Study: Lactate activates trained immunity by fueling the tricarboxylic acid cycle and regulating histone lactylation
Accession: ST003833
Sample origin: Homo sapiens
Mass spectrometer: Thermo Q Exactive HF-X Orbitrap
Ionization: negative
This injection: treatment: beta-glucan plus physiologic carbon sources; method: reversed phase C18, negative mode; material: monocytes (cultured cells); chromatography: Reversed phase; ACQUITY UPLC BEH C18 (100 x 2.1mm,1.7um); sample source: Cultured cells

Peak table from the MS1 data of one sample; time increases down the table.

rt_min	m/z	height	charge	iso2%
12.88	152.978	1.1e4	-	-
12.88	294.909	9.8e3	-	-
12.89	162.894	4.6e4	-	-
12.89	161.046	4.1e4	1	-
12.89	110.985	4.0e4	-	-
12.89	159.894	3.1e4	-	-
12.89	160.893	3.0e4	-	-
12.89	164.896	1.7e4	-	-
12.89	180.973	1.4e4	-	-
12.89	354.925	1.4e4	-	-
12.89	258.942	1.4e4	-	-
12.89	110.992	1.2e4	-	-
12.89	184.890	1.2e4	-	-
12.89	154.999	1.2e4	-	-
12.89	173.009	1.2e4	-	-
12.89	248.960	1.1e4	-	-
12.89	288.953	1.1e4	-	-
12.89	168.975	1.0e4	-	-
12.89	181.938	9.7e3	-	-
12.89	103.004	5.0e4	-	-
12.89	129.976	4.8e4	-	-
12.89	98.972	4.1e4	-	-
12.89	218.950	3.9e4	-	-
12.89	156.895	2.6e4	-	-
12.89	254.886	2.1e4	-	-
12.89	154.933	2.0e4	-	-
12.89	286.937	2.0e4	-	-
12.89	158.893	1.6e4	-	-
12.89	251.887	1.4e4	-	-
12.89	252.885	1.4e4	-	-
12.89	80.975	1.1e4	-	-
12.90	146.966	4.4e4	-	-
12.90	102.957	3.7e4	-	-
12.90	165.019	3.0e4	1	-
12.90	119.947	1.5e4	-	-
12.90	104.954	1.1e4	-	-
12.91	254.926	1.9e4	-	-
12.91	190.955	1.7e4	-	-
12.91	134.865	1.3e4	-	-
12.91	248.888	1.2e4	-	-
12.91	322.914	1.2e4	-	-
12.91	137.024	1.1e4	-	-
12.92	98.965	3.1e4	-	-
12.92	124.968	1.4e4	-	-
12.92	78.959	4.4e4	-	-
12.92	84.991	1.5e4	-	-
12.92	141.983	1.0e4	-	-
12.93	132.868	2.3e4	-	-
12.94	96.970	9.3e4	-	-
12.94	174.956	6.1e4	-	-
12.94	186.986	1.0e4	-	-
12.94	134.866	9.7e3	-	-
12.94	142.979	4.2e4	-	-
12.95	140.983	1.3e4	-	-
12.96	99.926	2.3e4	-	-
12.97	164.957	2.4e4	-	-
12.97	140.986	2.3e4	-	-
12.97	88.988	5.0e4	-	-
12.97	98.965	3.0e4	-	-
12.97	138.988	1.1e4	-	-
12.98	143.916	3.1e4	-	-
12.98	108.996	3.0e4	-	-
12.99	236.870	2.0e5	-	-
12.99	140.918	3.2e4	-	-
12.99	115.004	1.2e4	-	-
12.99	243.872	1.1e4	-	-
12.99	242.873	2.0e5	-	-
13.00	241.870	2.2e4	-	-
13.01	239.871	1.9e5	-	-
13.01	176.949	1.5e4	-	-
13.02	191.020	1.6e5	-	-
13.02	202.946	5.2e4	-	-
13.02	200.950	1.5e4	-	-
13.02	190.036	9.5e3	-	-
13.03	235.872	1.9e4	-	-
13.03	177.903	1.5e4	-	-
13.03	96.970	1.0e5	-	-
13.03	98.965	3.3e4	-	-
13.03	196.976	2.1e4	-	-
13.05	186.974	2.3e4	-	-
13.05	116.929	5.2e4	-	-
13.05	78.959	4.8e4	-	-
13.05	201.949	1.4e4	-	-
13.06	220.956	2.3e4	-	-
13.07	98.965	3.3e4	-	-
13.07	314.857	2.4e4	-	-
13.07	130.984	1.6e4	-	-
13.07	132.030	1.1e4	-	-
13.07	242.943	1.0e4	-	-
13.08	154.947	7.2e4	-	-
13.08	306.857	3.9e4	-	-
13.08	192.023	1.1e4	-	-
13.09	94.981	8.1e4	-	-
13.09	343.995	3.8e4	-	-
13.09	96.970	1.1e5	-	-
13.09	133.014	8.5e4	-	-
13.09	309.856	4.4e4	-	-
13.09	98.965	3.0e4	-	-
13.10	312.855	6.4e4	-	-
13.10	311.856	2.3e4	-	-
